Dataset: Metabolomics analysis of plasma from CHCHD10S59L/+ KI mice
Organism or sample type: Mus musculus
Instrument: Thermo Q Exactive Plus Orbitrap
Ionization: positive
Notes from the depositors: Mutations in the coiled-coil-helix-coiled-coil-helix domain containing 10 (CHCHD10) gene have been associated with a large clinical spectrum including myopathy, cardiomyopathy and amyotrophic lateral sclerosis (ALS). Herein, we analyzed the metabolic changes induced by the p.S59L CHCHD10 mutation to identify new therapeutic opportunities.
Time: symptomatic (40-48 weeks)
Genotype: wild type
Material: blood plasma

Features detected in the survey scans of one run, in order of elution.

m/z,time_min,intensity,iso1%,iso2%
185.024,14.41,6.9e5,-,-
263.088,14.42,8.2e5,-,-
217.155,14.42,6.9e5,17,-
247.093,14.42,6.3e5,12,-
88.040,14.43,5.3e5,-,-
189.087,14.43,2.6e6,-,-
208.040,14.43,1.0e6,12,-
132.066,14.44,1.9e6,-,-
83.061,14.44,1.5e6,-,-
114.055,14.44,1.4e6,-,-
205.082,14.44,1.1e6,11,-
132.066,14.45,1.5e6,-,-
72.082,14.46,7.5e5,-,-
205.155,14.46,3.8e6,11,3
83.061,14.46,1.6e6,-,-
88.076,14.46,1.2e6,-,-
109.077,14.47,8.6e5,-,-
187.072,14.47,5.9e5,-,-
309.130,14.47,5.3e5,-,-
74.097,14.48,6.9e5,-,-
197.104,14.51,5.6e5,-,-
163.108,14.52,1.6e6,7,-
471.220,14.52,2.0e6,23,5
110.072,14.52,1.6e6,-,-
277.140,14.52,9.0e5,-,-
61.041,14.52,7.4e5,-,-
74.097,14.52,6.3e5,-,-
573.316,14.53,6.5e5,-,-
218.150,14.54,1.2e6,11,-
233.150,14.54,5.3e5,-,-
104.108,14.55,1.3e6,-,-
61.041,14.55,8.2e5,-,-
259.129,14.55,5.4e5,-,-
177.124,14.55,6.4e5,-,-
147.065,14.55,6.1e5,-,-
147.159,14.56,5.5e5,-,-
316.224,14.56,2.5e6,16,-
638.223,14.57,1.9e6,-,-
130.048,14.57,5.4e5,-,-
147.095,14.58,2.6e6,-,-
130.071,14.58,1.4e6,-,-
132.091,14.59,9.4e5,-,-
477.272,14.59,8.0e5,-,-
133.097,14.60,2.2e6,-,-
492.116,14.60,2.1e6,22,-
331.166,14.60,1.2e6,-,-
426.154,14.60,8.2e5,21,-
148.110,14.60,3.4e6,-,-
101.108,14.60,2.2e6,5,-
174.124,14.60,1.5e6,-,-
131.084,14.60,8.3e5,-,-
102.055,14.60,5.8e5,-,-
132.066,14.61,1.4e6,-,-
102.092,14.61,9.0e5,-,-
639.226,14.61,5.8e5,-,-
477.152,14.61,3.6e6,-,-
112.076,14.61,2.2e6,-,-
111.092,14.61,6.1e5,-,-
80.050,14.61,6.0e5,-,-
133.097,14.62,1.8e6,-,-
226.087,14.63,6.5e5,-,-
231.066,14.63,3.5e6,10,-
439.205,14.64,2.0e6,-,-
114.092,14.64,6.4e5,-,-
85.085,14.65,1.9e6,-,-
147.066,14.65,8.3e5,-,-
172.108,14.65,7.4e5,-,-
478.155,14.65,6.5e5,-,-
133.097,14.66,1.7e6,-,-
251.161,14.66,7.4e5,-,-
132.066,14.66,1.7e6,-,-
365.204,14.66,6.3e5,-,-
769.244,14.67,8.5e5,34,-
346.235,14.68,3.0e6,17,-
70.066,14.68,1.2e6,7,-
147.094,14.68,1.6e6,-,-
133.098,14.68,1.4e6,-,-
130.071,14.68,7.7e5,-,-
228.098,14.68,6.7e5,-,-
70.066,14.70,1.0e6,-,-
84.960,14.70,3.4e6,-,-
175.145,14.70,2.9e6,-,-
353.193,14.71,5.2e5,-,-
456.201,14.71,2.5e6,30,-
102.055,14.72,1.0e6,-,-
74.061,14.72,7.9e5,-,-
291.131,14.73,1.9e6,12,-
114.055,14.73,1.4e6,-,-
124.087,14.73,1.3e6,-,-
86.061,14.73,8.4e5,-,-
332.146,14.73,7.5e5,-,-
143.997,14.73,2.1e6,-,-
112.979,14.73,1.1e6,-,-
217.082,14.73,5.2e5,-,-
332.049,14.74,1.4e6,-,-
102.055,14.74,1.1e6,-,-
331.055,14.75,1.9e6,11,-
132.066,14.76,2.8e6,-,-
205.082,14.76,8.0e5,-,-
161.064,14.77,6.1e5,-,-
638.102,14.77,5.8e5,-,-
132.066,14.77,2.8e6,8,-
247.093,14.77,1.1e6,-,-
88.040,14.77,5.4e5,-,-
263.088,14.78,5.3e5,-,-
623.138,14.79,1.9e6,-,-
83.061,14.79,1.6e6,-,-
185.024,14.79,1.0e6,-,-
74.061,14.79,8.3e5,-,-
70.066,14.79,8.1e5,-,-
661.084,14.79,1.1e6,28,-
96.068,14.82,5.4e5,-,-
188.140,14.83,2.8e6,9,-
84.082,14.83,2.6e6,-,-
125.091,14.84,3.0e6,-,-
61.041,14.84,7.8e5,-,-
74.097,14.84,6.7e5,-,-
102.055,14.85,1.0e6,-,-
96.068,14.86,6.9e5,-,-
171.090,14.86,2.2e6,-,-
126.103,14.86,1.2e6,9,-
125.071,14.86,1.0e6,-,-
70.066,14.86,8.0e5,-,-
138.103,14.86,6.9e5,-,-
133.098,14.86,5.9e5,-,-
122.097,14.86,2.3e6,-,-
97.077,14.86,9.4e5,-,-
83.061,14.87,1.8e6,-,-
102.055,14.88,8.7e5,-,-
144.066,14.88,1.4e6,-,-
125.084,14.88,5.4e5,-,-
592.445,14.89,7.7e5,-,-
96.069,14.89,6.5e5,-,-
170.116,14.89,9.5e5,-,-
168.016,14.89,6.9e5,-,-
83.061,14.90,1.8e6,-,-
61.041,14.90,8.6e5,-,-
170.068,14.90,6.9e5,-,-
132.066,14.91,2.5e6,-,-
100.076,14.92,6.6e5,-,-
102.055,14.92,9.4e5,-,-
84.082,14.94,2.0e6,-,-
132.066,14.95,2.4e6,-,-
74.097,14.95,6.1e5,-,-
291.156,14.96,2.2e6,14,-
132.066,14.97,2.6e6,-,-
208.040,14.97,1.4e6,12,-
273.145,14.97,1.3e6,-,-
88.040,14.97,5.2e5,-,-
225.124,14.99,5.5e5,-,-
102.055,14.99,9.0e5,-,-
61.041,14.99,8.8e5,-,-
74.097,14.99,5.7e5,-,-
70.066,15.00,9.6e5,-,-
84.081,15.01,2.2e6,-,-
204.148,15.01,1.5e6,-,-
158.129,15.01,9.8e5,-,-
60.045,15.02,5.7e5,-,-
276.193,15.03,3.1e6,14,-
144.066,15.03,1.6e6,-,-
70.066,15.03,9.8e5,-,-
83.061,15.03,1.9e6,-,-
260.172,15.03,7.1e5,-,-
132.102,15.04,1.3e6,-,-
412.138,15.04,8.4e5,17,-
102.055,15.05,9.7e5,-,-
61.041,15.05,7.6e5,-,-
303.734,15.07,2.5e6,35,-
606.461,15.09,1.6e6,38,-
102.055,15.09,1.1e6,-,-
293.046,15.09,7.6e5,-,-
430.185,15.10,7.2e5,16,-
226.084,15.12,2.6e6,8,-
102.055,15.13,1.2e6,-,-
88.076,15.13,1.1e6,-,-
323.182,15.14,1.8e6,-,-
370.075,15.14,1.1e6,-,-
61.041,15.14,8.0e5,-,-
74.097,15.14,6.8e5,-,-
353.256,15.14,5.7e5,-,-
86.061,15.15,8.6e5,-,-
184.170,15.18,9.1e5,-,-
60.045,15.18,5.2e5,-,-
230.187,15.21,1.1e6,-,-
252.145,15.21,5.9e5,11,-
61.041,15.22,7.6e5,-,-
88.076,15.22,1.0e6,-,-
83.061,15.23,1.6e6,5,-
247.141,15.23,1.3e6,11,-
84.960,15.24,1.3e6,-,-
132.066,15.24,1.3e6,-,-
72.082,15.25,6.1e5,-,-
200.176,15.25,1.4e6,-,-
330.132,15.26,1.5e6,15,-
442.185,15.26,7.8e5,22,-
216.171,15.26,5.4e5,-,-
106.087,15.26,1.6e6,-,-
159.077,15.28,2.1e6,9,-
72.082,15.28,6.8e5,-,-
178.085,15.29,7.0e5,-,-
131.082,15.30,1.6e6,-,-
74.097,15.30,7.0e5,-,-
61.041,15.31,7.8e5,-,-
199.069,15.31,6.3e5,-,-
144.102,15.33,9.3e5,-,-
86.061,15.33,6.5e5,-,-
210.124,15.34,6.9e5,17,-
349.019,15.34,2.2e6,-,-
106.087,15.34,1.6e6,-,-
114.067,15.35,5.8e5,-,-
70.066,15.36,6.2e5,-,-
83.061,15.37,1.8e6,5,-
61.041,15.37,7.7e5,-,-
162.126,15.38,1.0e6,-,-
116.107,15.38,1.2e6,-,-
143.118,15.38,8.2e5,12,-
74.097,15.38,7.4e5,-,-
98.097,15.39,3.5e6,-,-
144.102,15.39,3.4e6,7,-
163.133,15.39,6.5e5,-,-
390.121,15.40,5.8e5,17,-
506.132,15.40,8.5e5,-,-
74.097,15.43,7.3e5,9,-
593.252,15.47,6.8e5,25,-
106.087,15.48,1.7e6,-,-
591.433,15.49,5.5e5,-,-
61.041,15.50,6.6e5,-,-
132.066,15.50,6.5e5,-,-
86.061,15.50,6.0e5,-,-
590.429,15.51,1.5e6,-,-
74.097,15.51,7.1e5,-,-
61.041,15.51,6.9e5,-,-
295.718,15.52,9.6e5,-,-
316.084,15.53,1.5e6,-,-
114.092,15.54,6.1e5,-,-
132.066,15.54,6.5e5,-,-
88.076,15.57,1.1e6,-,-
86.061,15.57,6.6e5,-,-
114.067,15.57,5.7e5,-,-
288.102,15.58,7.9e5,-,-
225.124,15.59,2.4e6,13,-
61.041,15.60,7.0e5,-,-
83.061,15.61,1.5e6,6,-
476.749,15.61,6.2e5,-,-
132.066,15.61,5.8e5,-,-
74.097,15.61,7.1e5,-,-
114.092,15.62,6.6e5,10,-
296.726,15.62,5.2e5,-,-
61.041,15.63,7.4e5,-,-
194.078,15.63,1.0e6,-,-
74.097,15.63,8.1e5,-,-
148.116,15.64,6.5e5,-,-
230.096,15.64,5.2e5,-,-
95.061,15.65,1.4e6,-,-
256.095,15.66,1.2e6,-,-
72.082,15.66,8.8e5,-,-
61.041,15.66,7.7e5,-,-
153.066,15.66,6.2e5,-,-
119.090,15.66,5.4e5,-,-
95.061,15.67,1.6e6,8,-
86.061,15.67,6.7e5,-,-
96.069,15.68,2.1e6,-,-
97.077,15.68,1.2e6,7,-
153.066,15.68,6.5e5,12,-
144.066,15.69,1.5e6,-,-
125.071,15.69,1.1e6,-,-
307.586,15.69,1.1e6,-,-
172.097,15.69,1.0e6,-,-
604.445,15.70,2.5e6,35,-
124.087,15.70,9.2e5,-,-
171.090,15.70,3.2e6,7,-
95.061,15.70,1.6e6,-,-
303.228,15.70,1.4e6,22,-
84.082,15.70,7.2e5,-,-
74.097,15.70,6.6e5,-,-
170.116,15.71,1.3e6,-,-
170.035,15.71,5.9e5,-,-
72.082,15.72,7.2e5,-,-
86.061,15.72,7.0e5,7,-
212.140,15.74,1.2e6,-,-
74.097,15.74,6.7e5,-,-
61.041,15.75,6.9e5,-,-
112.076,15.76,6.9e5,-,-
74.097,15.77,7.2e5,-,-
74.061,15.77,6.1e5,-,-
170.069,15.78,6.2e5,-,-
83.061,15.79,1.7e6,6,-
88.076,15.79,1.2e6,-,-
70.066,15.80,5.4e5,-,-
86.061,15.80,6.5e5,-,-
132.077,15.80,2.0e6,-,-
331.055,15.80,1.0e6,11,-
114.067,15.80,6.4e5,-,-
271.104,15.84,7.4e5,12,-
124.087,15.84,7.1e5,-,-
84.082,15.84,6.7e5,9,-
204.124,15.84,5.5e5,-,-
114.092,15.84,5.9e5,-,-
235.093,15.86,3.1e6,-,-
86.061,15.86,6.4e5,-,-
102.056,15.87,5.1e5,-,-
523.856,15.87,2.7e6,-,-
146.981,15.87,1.5e6,-,-
114.092,15.90,5.8e5,-,-
86.061,15.91,6.8e5,-,-
74.097,15.92,7.5e5,-,-
258.111,15.92,3.6e6,-,-
347.019,15.92,1.5e6,11,-
182.986,15.93,1.6e6,5,12
141.959,15.93,7.9e5,-,-
226.155,15.94,7.8e5,12,-
242.116,15.94,3.7e6,10,-
104.108,15.94,1.6e6,5,-
132.077,15.95,1.3e6,-,-
210.088,15.95,7.8e5,-,-
141.959,15.95,5.9e5,-,-
110.072,15.96,1.2e6,6,-
276.156,15.96,3.4e6,12,1
203.103,15.97,7.6e5,11,-
86.061,15.97,6.0e5,-,-
219.134,15.97,1.9e6,12,-
61.041,15.97,7.2e5,-,-
112.076,15.97,6.3e5,-,-
161.129,15.98,2.0e6,-,-
144.102,16.00,1.0e6,10,-
325.161,16.00,5.4e5,19,-
86.061,16.03,6.1e5,6,-
112.076,16.03,5.6e5,-,-
171.150,16.06,1.2e6,-,-
198.089,16.08,6.5e5,9,-
100.076,16.12,6.4e5,-,-
61.041,16.13,7.1e5,-,-
112.076,16.13,6.4e5,-,-
477.345,16.14,7.2e5,31,-
262.140,16.19,8.4e5,11,-
563.241,16.20,7.3e5,25,-
191.139,16.20,6.5e5,9,-
219.134,16.20,6.5e5,10,-
241.130,16.20,5.2e5,13,-
156.077,16.22,2.9e6,-,-
110.072,16.22,1.2e6,-,-
285.120,16.23,1.4e6,13,-
112.076,16.24,6.1e5,-,-
177.124,16.26,2.8e6,-,-
61.041,16.28,6.8e5,-,-
125.000,16.29,5.3e5,-,-
314.183,16.29,2.4e6,15,2
295.718,16.30,5.2e5,41,-
336.088,16.31,1.7e6,-,-
105.111,16.32,1.1e6,-,-
58.066,16.32,9.6e5,-,-
83.061,16.33,1.1e6,-,-
258.216,16.33,1.2e6,-,-
590.429,16.33,6.3e5,42,-
86.097,16.34,8.1e5,-,-
375.190,16.34,6.2e5,-,-
116.071,16.34,2.8e6,-,-
98.984,16.36,1.9e6,-,-
58.066,16.36,1.8e6,-,-
122.097,16.36,2.1e6,-,-
296.067,16.36,2.0e6,-,-
794.301,16.36,2.2e6,-,-
553.170,16.36,1.0e6,-,-
518.222,16.36,8.5e5,-,-
59.074,16.36,6.9e5,-,-
86.097,16.37,1.4e6,-,-
71.073,16.37,1.1e6,-,-
277.084,16.37,7.7e5,-,-
258.439,16.37,6.7e5,-,-
60.082,16.37,7.0e5,-,-
58.065,16.37,6.6e5,-,-
98.985,16.38,2.3e6,-,-
662.740,16.38,8.6e5,-,-
799.278,16.38,8.4e5,-,-
795.304,16.38,6.4e5,-,-
542.174,16.38,2.8e6,36,-
670.726,16.38,2.0e6,48,-
182.986,16.38,1.7e6,-,-
538.199,16.38,8.8e5,-,-
285.071,16.38,8.7e5,-,-
141.959,16.38,8.3e5,-,-
357.028,16.38,6.1e5,-,-
358.036,16.38,6.0e5,-,-
791.293,16.38,5.1e5,-,-
405.636,16.39,7.4e5,-,-
774.324,16.39,1.2e6,-,-
534.188,16.39,7.9e5,58,-
59.074,16.39,6.0e5,-,-
257.784,16.39,5.5e5,-,-
166.063,16.40,6.8e5,-,-
116.071,16.40,3.2e6,-,-
61.041,16.40,8.4e5,-,-
257.997,16.41,1.5e6,-,-
603.114,16.41,8.6e5,-,-
60.045,16.41,6.2e5,-,-
149.024,16.41,5.7e5,-,-
98.985,16.41,2.0e6,-,-
134.082,16.43,2.6e6,-,-
258.000,16.43,1.2e6,-,-
74.061,16.44,6.9e5,-,-
